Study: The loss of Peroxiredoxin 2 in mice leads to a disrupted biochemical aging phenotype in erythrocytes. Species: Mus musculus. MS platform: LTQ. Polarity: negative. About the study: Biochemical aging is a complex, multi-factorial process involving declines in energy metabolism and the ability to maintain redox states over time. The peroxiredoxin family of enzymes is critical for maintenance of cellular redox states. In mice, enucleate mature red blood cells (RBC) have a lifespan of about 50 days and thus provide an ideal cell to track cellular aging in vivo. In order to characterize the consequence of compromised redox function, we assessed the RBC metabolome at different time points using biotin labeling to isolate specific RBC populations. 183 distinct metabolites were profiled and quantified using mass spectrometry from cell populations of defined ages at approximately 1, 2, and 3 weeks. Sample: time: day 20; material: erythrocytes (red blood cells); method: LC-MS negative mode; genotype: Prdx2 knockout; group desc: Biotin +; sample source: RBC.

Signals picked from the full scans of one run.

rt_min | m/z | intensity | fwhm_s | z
5.38 | 336.3 | 4.4e3 | 6 | -
5.38 | 876.6 | 3.7e3 | 2 | -
5.38 | 681.7 | 3.1e3 | 4 | -
5.38 | 737.9 | 2.9e3 | 4 | -
5.38 | 515.2 | 2.6e3 | 3 | -
5.38 | 231.1 | 2.5e3 | 3 | -
5.38 | 590.5 | 2.1e3 | 3 | -
5.38 | 748.3 | 1.6e3 | 1 | -
5.39 | 437.4 | 1.1e4 | 4 | -
5.39 | 399.4 | 1.1e4 | 3 | -
5.39 | 374.2 | 8.8e3 | 2 | -
5.39 | 424.3 | 7.6e3 | 3 | -
5.39 | 681.4 | 5.2e3 | 6 | -
5.39 | 139.2 | 4.4e3 | 11 | -
5.39 | 216.2 | 4.1e3 | 10 | -
5.39 | 160.2 | 2.8e3 | 7 | -
5.39 | 246.1 | 2.6e3 | 2 | -
5.39 | 767.9 | 2.3e3 | 2 | -
5.39 | 392.6 | 1.1e4 | 5 | -
5.39 | 528.5 | 9.9e3 | 5 | -
5.39 | 619.3 | 9.7e3 | 2 | -
5.39 | 722.3 | 9.3e3 | 3 | -
5.39 | 335.3 | 7.9e3 | 2 | -
5.39 | 527.2 | 7.8e3 | 3 | -
5.39 | 567.5 | 5.9e3 | 2 | -
5.39 | 138.2 | 5.8e3 | 19 | -
5.39 | 622.9 | 5.4e3 | 4 | 1
5.39 | 421.5 | 5.0e3 | 2 | -
5.39 | 511.0 | 3.0e3 | 3 | -
5.39 | 571.6 | 2.2e3 | 2 | -
5.39 | 727.0 | 2.0e3 | 4 | -
5.40 | 371.2 | 1.2e4 | 2 | -
5.40 | 494.7 | 6.1e3 | 3 | -
5.40 | 595.6 | 5.7e3 | 3 | 1
5.40 | 808.5 | 5.7e3 | 3 | -
5.40 | 665.2 | 5.5e3 | 3 | -
5.40 | 670.3 | 4.7e3 | 3 | -
5.40 | 196.2 | 4.0e3 | 10 | -
5.40 | 755.1 | 3.5e3 | 4 | -
5.40 | 702.9 | 3.3e3 | 4 | -
5.40 | 846.2 | 3.0e3 | 2 | -
5.40 | 260.1 | 6.7e3 | 5 | -
5.40 | 223.2 | 6.6e3 | 5 | -
5.40 | 362.3 | 6.2e3 | 1 | -
5.40 | 463.6 | 5.2e3 | 3 | -
5.40 | 843.0 | 4.2e3 | 4 | -
5.40 | 792.1 | 3.7e3 | 4 | -
5.41 | 389.1 | 1.0e4 | 4 | -
5.41 | 496.2 | 9.4e3 | 3 | -
5.41 | 360.6 | 7.6e3 | 3 | -
5.41 | 310.5 | 5.0e3 | 6 | -
5.41 | 740.4 | 3.3e3 | 5 | -
5.41 | 672.8 | 2.8e3 | 4 | -
5.42 | 258.4 | 6.7e3 | 1 | -
5.42 | 451.4 | 6.2e3 | 5 | -
5.42 | 458.3 | 5.3e3 | 9 | -
5.42 | 422.4 | 5.0e3 | 3 | -
5.42 | 231.3 | 4.9e3 | 2 | -
5.42 | 687.7 | 4.4e3 | 6 | -
5.42 | 667.5 | 4.2e3 | 2 | -
5.42 | 365.0 | 2.8e3 | 3 | -
5.42 | 636.7 | 6.8e3 | 7 | -
5.42 | 606.7 | 6.4e3 | 3 | -
5.42 | 603.3 | 6.4e3 | 3 | -
5.42 | 662.1 | 6.1e3 | 5 | -
5.42 | 516.7 | 4.9e3 | 3 | -
5.42 | 495.3 | 4.9e3 | 8 | -
5.42 | 903.8 | 4.5e3 | 3 | -
5.42 | 438.6 | 4.5e3 | 3 | -
5.42 | 736.5 | 4.5e3 | 8 | -
5.42 | 452.3 | 4.3e3 | 6 | -
5.42 | 585.0 | 4.0e3 | 5 | -
5.42 | 644.8 | 3.4e3 | 3 | -
5.42 | 542.5 | 3.1e3 | 3 | -
5.42 | 862.8 | 2.9e3 | 3 | -
5.42 | 605.3 | 2.7e3 | 6 | -
5.42 | 226.2 | 2.5e3 | 4 | -
5.43 | 421.2 | 8.3e3 | 3 | -
5.43 | 472.3 | 7.8e3 | 4 | -
5.43 | 505.8 | 7.7e3 | 5 | -
5.43 | 695.3 | 7.2e3 | 7 | -
5.43 | 617.4 | 6.2e3 | 4 | -
5.43 | 590.6 | 5.9e3 | 2 | -
5.43 | 660.6 | 5.4e3 | 6 | 1
5.43 | 384.3 | 5.0e3 | 7 | -
5.43 | 690.2 | 4.1e3 | 3 | -
5.43 | 670.6 | 4.1e3 | 3 | -
5.43 | 553.3 | 3.4e3 | 6 | -
5.43 | 654.5 | 3.3e3 | 2 | -
5.43 | 862.5 | 3.0e3 | 3 | -
5.43 | 769.3 | 2.5e3 | 3 | -
5.43 | 754.2 | 1.8e3 | 6 | -
5.43 | 460.7 | 1.0e4 | 6 | -
5.43 | 357.3 | 1.0e4 | 9 | -
5.43 | 442.5 | 8.7e3 | 5 | -
5.43 | 549.3 | 7.9e3 | 2 | -
5.43 | 432.5 | 7.6e3 | 3 | -
5.43 | 431.4 | 7.1e3 | 6 | -
5.43 | 680.3 | 5.6e3 | 6 | -
5.43 | 521.7 | 5.5e3 | 2 | -
5.43 | 859.6 | 4.7e3 | 5 | -
5.43 | 665.4 | 4.6e3 | 4 | -
5.43 | 100.3 | 4.2e3 | 9 | -
5.44 | 387.0 | 1.0e4 | 5 | -
5.44 | 393.2 | 8.2e3 | 3 | -
5.44 | 321.3 | 8.2e3 | 5 | -
5.44 | 694.4 | 6.5e3 | 5 | -
5.44 | 592.4 | 6.5e3 | 2 | -
5.44 | 471.1 | 6.4e3 | 5 | -
5.44 | 622.4 | 6.0e3 | 3 | -
5.44 | 470.4 | 5.4e3 | 6 | -
5.44 | 194.3 | 5.1e3 | 4 | -
5.44 | 692.2 | 4.5e3 | 3 | -
5.44 | 322.5 | 3.5e3 | 4 | -
5.44 | 706.6 | 2.9e3 | 3 | -
5.45 | 354.5 | 1.1e4 | 3 | -
5.45 | 485.3 | 9.0e3 | 2 | -
5.45 | 500.2 | 4.6e3 | 2 | -
5.45 | 639.4 | 4.3e3 | 5 | -
5.45 | 738.5 | 4.2e3 | 10 | -
5.45 | 543.0 | 4.0e3 | 3 | -
5.45 | 680.9 | 4.0e3 | 3 | -
5.45 | 118.2 | 3.6e3 | 10 | -
5.45 | 581.6 | 3.3e3 | 2 | -
5.45 | 724.4 | 3.0e3 | 5 | -
5.45 | 337.4 | 1.1e4 | 6 | -
5.45 | 414.2 | 1.1e4 | 2 | -
5.45 | 399.2 | 9.4e3 | 9 | -
5.45 | 722.5 | 8.8e3 | 6 | -
5.45 | 465.4 | 7.5e3 | 5 | -
5.45 | 391.3 | 6.2e3 | 8 | -
5.45 | 571.3 | 4.8e3 | 2 | -
5.45 | 689.5 | 4.8e3 | 2 | -
5.45 | 435.5 | 4.4e3 | 5 | -
5.45 | 578.8 | 3.6e3 | 3 | -
5.45 | 737.5 | 3.5e3 | 2 | -
5.45 | 639.8 | 2.7e3 | 3 | -
5.46 | 397.3 | 1.0e4 | 5 | -
5.46 | 355.4 | 9.5e3 | 5 | -
5.46 | 664.6 | 8.4e3 | 2 | -
5.46 | 855.8 | 8.2e3 | 3 | -
5.46 | 693.4 | 6.5e3 | 8 | -
5.46 | 486.4 | 4.9e3 | 2 | -
5.46 | 721.5 | 4.7e3 | 3 | -
5.46 | 894.3 | 4.7e3 | 4 | -
5.46 | 676.5 | 4.0e3 | 2 | -
5.46 | 370.4 | 3.7e3 | 7 | -
5.47 | 550.5 | 8.3e3 | 4 | 1
5.47 | 723.5 | 7.4e3 | 13 | -
5.47 | 573.4 | 7.2e3 | 2 | -
5.47 | 436.5 | 5.6e3 | 3 | -
5.47 | 412.3 | 4.8e3 | 2 | -
5.47 | 618.6 | 4.8e3 | 4 | -
5.47 | 444.2 | 4.0e3 | 5 | -
5.47 | 628.4 | 2.8e3 | 6 | -
5.47 | 577.5 | 2.8e3 | 4 | -
5.47 | 652.7 | 6.1e3 | 3 | -
5.47 | 382.7 | 5.3e3 | 3 | -
5.47 | 545.4 | 4.7e3 | 2 | -
5.47 | 682.0 | 3.9e3 | 7 | -
5.47 | 580.3 | 3.8e3 | 5 | -
5.48 | 518.5 | 1.2e4 | 9 | -
5.48 | 402.2 | 1.1e4 | 4 | -
5.48 | 374.7 | 9.9e3 | 3 | -
5.48 | 361.1 | 7.6e3 | 2 | -
5.48 | 162.2 | 7.2e3 | 2 | -
5.48 | 530.5 | 7.0e3 | 2 | -
5.48 | 261.2 | 6.8e3 | 11 | -
5.48 | 540.6 | 6.5e3 | 2 | -
5.48 | 812.6 | 6.1e3 | 8 | -
5.48 | 583.8 | 5.9e3 | 4 | -
5.48 | 362.6 | 4.2e3 | 6 | -
5.48 | 126.2 | 4.2e3 | 5 | -
5.48 | 572.1 | 3.9e3 | 2 | -
5.48 | 913.5 | 3.5e3 | 3 | -
5.48 | 901.5 | 3.1e3 | 4 | -
5.48 | 236.3 | 2.3e3 | 4 | -
5.49 | 189.2 | 1.2e4 | 8 | -
5.49 | 458.8 | 9.6e3 | 3 | -
5.49 | 169.2 | 9.3e3 | 20 | -
5.49 | 601.0 | 8.7e3 | 2 | -
5.49 | 556.4 | 8.7e3 | 2 | -
5.49 | 662.6 | 7.8e3 | 6 | -
5.49 | 574.2 | 6.7e3 | 2 | -
5.49 | 456.3 | 6.4e3 | 7 | -
5.49 | 203.3 | 6.3e3 | 3 | -
5.49 | 379.3 | 5.9e3 | 14 | -
5.49 | 526.2 | 5.4e3 | 3 | -
5.49 | 701.0 | 5.3e3 | 3 | -
5.49 | 678.6 | 5.3e3 | 7 | -
5.49 | 709.1 | 5.0e3 | 5 | -
5.49 | 541.5 | 5.0e3 | 7 | -
5.49 | 226.2 | 4.8e3 | 3 | -
5.49 | 154.1 | 4.7e3 | 8 | -
5.49 | 606.8 | 4.6e3 | 2 | -
5.49 | 572.6 | 4.6e3 | 4 | -
5.49 | 702.4 | 4.5e3 | 4 | -
5.49 | 537.9 | 4.3e3 | 3 | -
5.49 | 661.1 | 4.2e3 | 3 | -
5.49 | 697.3 | 3.6e3 | 4 | -
5.49 | 920.8 | 2.9e3 | 2 | -
5.49 | 204.3 | 2.8e3 | 3 | -
5.49 | 673.7 | 2.7e3 | 4 | -
5.49 | 230.2 | 9.9e3 | 4 | -
5.49 | 507.4 | 6.7e3 | 6 | -
5.49 | 878.2 | 6.2e3 | 2 | -
5.49 | 570.5 | 5.7e3 | 4 | -
5.49 | 416.0 | 5.2e3 | 3 | -
5.49 | 386.3 | 5.0e3 | 6 | -
5.49 | 176.2 | 4.0e3 | 10 | -
5.50 | 392.7 | 9.1e3 | 2 | -
5.50 | 231.2 | 8.3e3 | 5 | -
5.50 | 398.9 | 8.3e3 | 5 | -
5.50 | 810.4 | 7.5e3 | 3 | -
5.50 | 868.1 | 6.3e3 | 5 | -
5.50 | 502.5 | 5.8e3 | 2 | -
5.50 | 674.6 | 5.0e3 | 2 | -
5.50 | 421.9 | 3.9e3 | 5 | -
5.50 | 708.1 | 3.6e3 | 2 | -
5.50 | 520.3 | 3.2e3 | 3 | -
5.50 | 585.6 | 2.8e3 | 3 | -
5.50 | 656.9 | 2.6e3 | 3 | -
5.51 | 694.0 | 8.5e3 | 3 | -
5.51 | 422.4 | 8.3e3 | 8 | -
5.51 | 842.8 | 8.0e3 | 4 | -
5.51 | 348.5 | 5.4e3 | 4 | -
5.51 | 883.2 | 4.4e3 | 7 | -
5.51 | 469.9 | 4.2e3 | 3 | -
5.51 | 804.4 | 3.8e3 | 3 | -
5.51 | 503.5 | 3.3e3 | 3 | -
5.51 | 438.6 | 8.4e3 | 2 | -
5.51 | 419.4 | 8.0e3 | 6 | -
5.51 | 563.6 | 7.7e3 | 3 | 1
5.51 | 478.5 | 7.6e3 | 3 | -
5.51 | 294.3 | 7.3e3 | 4 | -
5.51 | 480.4 | 6.1e3 | 6 | -
5.51 | 598.1 | 5.8e3 | 4 | -
5.51 | 903.6 | 5.0e3 | 7 | -
5.51 | 245.2 | 4.9e3 | 9 | -
5.51 | 610.3 | 4.7e3 | 5 | -
5.51 | 289.3 | 4.7e3 | 5 | -
5.51 | 170.2 | 4.5e3 | 11 | -
5.51 | 521.3 | 4.0e3 | 5 | -
5.51 | 609.3 | 4.0e3 | 5 | -
5.51 | 206.2 | 3.8e3 | 6 | -
5.51 | 264.3 | 3.8e3 | 6 | -
5.51 | 290.4 | 3.6e3 | 2 | -
5.51 | 917.6 | 3.2e3 | 7 | -
5.51 | 691.7 | 3.2e3 | 4 | -
5.51 | 218.1 | 3.0e3 | 5 | -
5.52 | 722.3 | 1.0e4 | 3 | -
5.52 | 494.5 | 6.6e3 | 2 | 1
5.52 | 582.4 | 6.6e3 | 1 | -
5.52 | 433.3 | 6.4e3 | 3 | -
5.52 | 627.0 | 6.4e3 | 2 | -
5.52 | 662.0 | 5.9e3 | 4 | -
5.52 | 142.2 | 5.8e3 | 5 | -
5.52 | 815.3 | 5.6e3 | 2 | -
5.52 | 130.2 | 5.1e3 | 2 | -
5.52 | 613.5 | 4.8e3 | 5 | -
5.52 | 611.5 | 4.0e3 | 4 | -
5.52 | 532.0 | 2.0e3 | 3 | -
5.53 | 772.5 | 1.1e4 | 8 | -
5.53 | 555.6 | 9.2e3 | 6 | -
5.53 | 168.2 | 7.9e3 | 3 | -
5.53 | 366.7 | 6.7e3 | 5 | -
5.53 | 367.5 | 6.3e3 | 5 | -
5.53 | 550.8 | 6.1e3 | 2 | -
5.53 | 296.4 | 6.0e3 | 7 | -
5.53 | 237.2 | 5.0e3 | 6 | -
5.53 | 837.3 | 2.6e3 | 3 | -
5.53 | 460.6 | 1.1e4 | 7 | -
5.53 | 464.4 | 7.4e3 | 5 | -
5.53 | 426.4 | 5.4e3 | 3 | -
5.53 | 816.3 | 5.1e3 | 7 | -
5.53 | 690.5 | 4.9e3 | 3 | -
5.54 | 621.6 | 8.7e3 | 10 | -
5.54 | 664.7 | 7.2e3 | 3 | -
5.54 | 408.6 | 7.1e3 | 5 | -
5.54 | 822.5 | 6.1e3 | 4 | -
5.54 | 363.3 | 6.1e3 | 3 | -
5.54 | 595.6 | 5.1e3 | 7 | -
5.54 | 884.1 | 4.6e3 | 10 | -
5.54 | 275.3 | 4.4e3 | 10 | -
5.54 | 496.5 | 4.1e3 | 4 | -
5.54 | 905.0 | 4.1e3 | 3 | -
5.54 | 869.2 | 4.1e3 | 3 | -
5.54 | 128.3 | 4.1e3 | 14 | -
5.54 | 452.1 | 3.8e3 | 6 | -
5.54 | 738.2 | 3.6e3 | 1 | -
5.54 | 335.3 | 3.6e3 | 5 | -
5.54 | 390.3 | 3.3e3 | 3 | -
5.54 | 467.2 | 3.0e3 | 3 | -
5.54 | 821.1 | 1.1e4 | 3 | -
5.54 | 508.5 | 6.2e3 | 4 | -
5.54 | 732.6 | 5.0e3 | 5 | -
5.54 | 660.7 | 4.9e3 | 5 | -
5.54 | 804.7 | 4.9e3 | 4 | -
5.54 | 696.6 | 4.8e3 | 3 | -
5.54 | 195.2 | 4.7e3 | 14 | -
5.54 | 745.5 | 4.3e3 | 4 | -
5.54 | 815.6 | 3.8e3 | 4 | -
5.54 | 388.7 | 3.4e3 | 4 | -
5.54 | 900.6 | 2.8e3 | 3 | -
5.54 | 566.6 | 2.6e3 | 4 | -
5.55 | 645.8 | 6.5e3 | 5 | -
5.55 | 720.7 | 6.2e3 | 6 | -
5.55 | 666.8 | 5.3e3 | 4 | -
5.55 | 679.9 | 3.8e3 | 5 | -
5.56 | 846.6 | 9.5e3 | 4 | -
5.56 | 539.5 | 9.4e3 | 5 | -
5.56 | 373.3 | 9.4e3 | 5 | -
5.56 | 355.0 | 9.1e3 | 4 | -
5.56 | 662.8 | 8.7e3 | 7 | -
5.56 | 427.0 | 8.6e3 | 2 | -
5.56 | 844.2 | 7.1e3 | 7 | -
5.56 | 448.5 | 6.5e3 | 15 | -
5.56 | 519.5 | 5.9e3 | 5 | -
5.56 | 763.7 | 4.2e3 | 3 | -
5.56 | 738.4 | 3.6e3 | 3 | -
5.56 | 676.1 | 3.2e3 | 5 | -
5.56 | 627.4 | 2.6e3 | 5 | -
5.56 | 773.5 | 1.0e4 | 9 | -
5.56 | 392.4 | 9.5e3 | 9 | -
5.56 | 148.2 | 7.5e3 | 5 | -
5.56 | 805.6 | 5.2e3 | 4 | 1
5.56 | 868.1 | 5.0e3 | 2 | -
5.56 | 606.3 | 4.7e3 | 7 | -
5.56 | 308.5 | 4.6e3 | 2 | -
5.56 | 111.1 | 3.9e3 | 4 | -
5.56 | 520.6 | 3.9e3 | 3 | -
5.56 | 589.6 | 3.7e3 | 2 | -
5.56 | 678.3 | 3.1e3 | 4 | -
5.57 | 485.3 | 5.6e3 | 7 | -
5.57 | 324.3 | 5.5e3 | 3 | -
5.57 | 888.3 | 4.8e3 | 3 | -
5.57 | 226.2 | 4.3e3 | 2 | -
5.57 | 556.5 | 4.2e3 | 4 | -
5.57 | 443.6 | 4.0e3 | 4 | -
5.57 | 667.8 | 3.9e3 | 2 | -
5.57 | 715.6 | 3.2e3 | 4 | -
5.58 | 499.5 | 9.1e3 | 2 | -
5.58 | 709.5 | 7.6e3 | 4 | -
5.58 | 102.2 | 6.8e3 | 11 | -
5.58 | 640.2 | 6.4e3 | 4 | -
5.58 | 595.2 | 5.6e3 | 3 | -
5.58 | 509.4 | 4.5e3 | 5 | -
5.58 | 483.3 | 4.1e3 | 3 | -
5.58 | 654.6 | 3.9e3 | 4 | -
5.58 | 372.6 | 1.1e4 | 3 | -
5.58 | 861.4 | 9.9e3 | 3 | -
5.58 | 652.4 | 9.5e3 | 7 | -
5.58 | 310.7 | 8.3e3 | 3 | -
5.58 | 644.5 | 6.9e3 | 7 | -
5.58 | 822.2 | 6.2e3 | 3 | -
5.58 | 886.8 | 6.0e3 | 6 | -
5.58 | 622.6 | 5.4e3 | 9 | -
5.58 | 374.3 | 5.2e3 | 4 | -
5.58 | 450.4 | 4.8e3 | 2 | -
5.58 | 596.5 | 4.8e3 | 6 | -
5.58 | 693.3 | 4.7e3 | 5 | -
5.58 | 779.3 | 4.1e3 | 6 | -
5.58 | 668.7 | 3.8e3 | 4 | -
5.58 | 689.0 | 3.3e3 | 5 | -
5.58 | 803.5 | 2.8e3 | 7 | -
5.58 | 428.5 | 2.8e3 | 4 | -
5.59 | 441.3 | 1.2e4 | 5 | -
5.59 | 375.3 | 7.0e3 | 5 | -
5.59 | 386.3 | 6.5e3 | 3 | -
5.59 | 826.5 | 5.1e3 | 2 | -
5.59 | 708.9 | 4.7e3 | 5 | -
5.60 | 881.9 | 1.1e4 | 4 | -
5.60 | 904.7 | 4.2e3 | 3 | -
5.61 | 155.1 | 1.2e4 | 3 | -
5.61 | 187.2 | 1.1e4 | 11 | -
5.61 | 716.8 | 1.1e4 | 3 | -
5.61 | 561.6 | 1.0e4 | 5 | -
5.61 | 862.4 | 9.7e3 | 8 | -
5.61 | 860.7 | 9.4e3 | 5 | -
5.61 | 695.0 | 5.8e3 | 6 | -
5.61 | 626.1 | 3.9e3 | 4 | -
5.61 | 167.1 | 1.2e4 | 8 | -
5.61 | 337.4 | 1.2e4 | 4 | -
5.61 | 480.4 | 1.1e4 | 2 | -
5.61 | 838.3 | 1.1e4 | 3 | -
5.61 | 612.0 | 1.1e4 | 3 | -
5.61 | 451.5 | 9.9e3 | 5 | -
5.61 | 356.5 | 9.2e3 | 2 | -
5.61 | 200.3 | 8.3e3 | 8 | -
5.61 | 394.6 | 7.6e3 | 4 | -
5.61 | 116.2 | 7.2e3 | 4 | -
5.61 | 614.0 | 6.7e3 | 4 | -
5.61 | 804.1 | 4.8e3 | 4 | -
5.61 | 489.2 | 4.5e3 | 5 | -
5.62 | 887.9 | 1.2e4 | 4 | -
5.62 | 433.5 | 1.2e4 | 2 | -
5.62 | 109.1 | 1.1e4 | 13 | -
5.62 | 528.5 | 1.1e4 | 1 | -
5.62 | 287.4 | 8.9e3 | 4 | -
5.62 | 142.3 | 8.5e3 | 4 | -
